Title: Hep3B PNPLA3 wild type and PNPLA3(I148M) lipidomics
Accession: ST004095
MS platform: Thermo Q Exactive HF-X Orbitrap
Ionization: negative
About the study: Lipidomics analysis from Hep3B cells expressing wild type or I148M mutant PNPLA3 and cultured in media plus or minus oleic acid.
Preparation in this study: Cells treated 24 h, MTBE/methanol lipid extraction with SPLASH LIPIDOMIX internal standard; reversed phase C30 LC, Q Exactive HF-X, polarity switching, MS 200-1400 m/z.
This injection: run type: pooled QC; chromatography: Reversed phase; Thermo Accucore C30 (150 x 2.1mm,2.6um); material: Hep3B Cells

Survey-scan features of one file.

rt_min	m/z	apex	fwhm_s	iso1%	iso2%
10.81	562.2284	3.1e5	5	-	-
10.81	557.2285	3.1e5	5	42	73
10.81	659.4657	3.0e5	9	44	-
10.81	531.3495	2.7e5	5	-	-
10.81	781.6312	2.6e5	11	-	-
10.81	479.3511	2.2e5	7	-	-
10.81	249.9777	2.2e5	4	-	-
10.81	1453.0927	2.0e5	9	-	-
10.81	425.3997	1.8e5	11	-	-
10.81	485.2725	1.8e5	4	-	-
10.81	297.1527	1.8e5	6	-	-
10.81	206.9721	1.6e5	5	-	-
10.81	1488.1675	1.3e5	5	67	-
10.81	411.3839	1.3e5	12	-	-
10.81	821.5326	1.1e5	5	-	-
10.81	545.3463	1.1e5	4	-	-
10.81	232.9862	1.0e5	6	-	-
10.81	265.1477	9.1e4	4	-	-
10.81	511.4723	8.5e4	6	-	-
10.81	204.0409	7.6e4	7	-	-
10.81	421.2263	7.4e4	6	-	-
10.81	246.9695	6.0e4	4	-	-
10.82	797.5312	3.0e5	5	64	-
10.82	214.4098	2.9e5	12	-	-
10.82	249.9634	2.8e5	10	-	-
10.82	483.4414	1.9e5	9	-	-
10.82	397.3684	1.8e5	5	-	-
10.82	439.4153	1.8e5	17	-	-
10.82	467.4467	1.8e5	9	-	-
10.82	264.9341	1.4e5	8	-	-
10.82	329.2332	1.4e5	8	-	-
10.82	481.4623	1.3e5	10	-	-
10.82	339.1994	1.3e5	6	-	-
10.82	831.6474	1.2e5	13	-	-
10.82	501.2672	1.0e5	4	-	-
10.82	315.2537	9.3e4	6	-	-
10.82	579.3131	8.6e4	6	-	-
10.82	313.2382	8.2e4	13	-	-
10.82	230.9555	6.9e4	7	-	-
10.84	325.1838	2.6e5	9	-	-
